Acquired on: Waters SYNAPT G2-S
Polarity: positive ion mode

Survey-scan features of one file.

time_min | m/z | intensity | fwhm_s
9.86 | 381.145 | 1.1e3 | 3
9.86 | 343.188 | 6.3e2 | 3
9.86 | 383.258 | 7.7e2 | 3
9.92 | 249.180 | 1.8e3 | 4
9.93 | 289.175 | 1.1e3 | 5
9.93 | 288.287 | 1.2e3 | 5
9.94 | 158.147 | 4.3e3 | 4
9.94 | 288.251 | 6.9e2 | 5
9.94 | 305.150 | 6.4e2 | 5
9.95 | 244.259 | 2.2e3 | 4
9.98 | 381.185 | 6.3e2 | 7
9.98 | 325.211 | 1.8e3 | 5
9.99 | 365.206 | 1.6e3 | 5
10.00 | 381.179 | 8.8e2 | 2
10.02 | 225.143 | 7.4e2 | 4
10.05 | 288.287 | 4.0e3 | 4
10.05 | 214.247 | 2.9e3 | 5
10.05 | 627.235 | 1.6e3 | 5
10.05 | 612.266 | 6.6e2 | 2
10.06 | 172.163 | 1.9e3 | 4
10.08 | 230.243 | 2.6e3 | 4
10.08 | 611.261 | 1.1e3 | 4
10.08 | 271.185 | 2.1e3 | 4
10.09 | 244.259 | 3.1e3 | 4
10.10 | 264.078 | 2.6e3 | 5
10.12 | 228.264 | 2.5e3 | 5
10.13 | 425.140 | 2.7e4 | 4
10.13 | 409.165 | 1.4e4 | 4
10.13 | 387.182 | 6.0e3 | 4
10.13 | 105.062 | 3.3e3 | 5
10.13 | 432.242 | 7.9e2 | 2
10.15 | 388.185 | 1.3e3 | 3
10.16 | 191.137 | 9.7e2 | 5
10.17 | 255.153 | 1.6e3 | 3
10.17 | 171.131 | 1.2e3 | 4
10.18 | 299.180 | 1.5e3 | 4
10.22 | 373.186 | 1.2e3 | 6
10.22 | 257.115 | 6.9e2 | 2
10.23 | 411.144 | 1.1e3 | 5
10.25 | 395.170 | 1.1e3 | 5
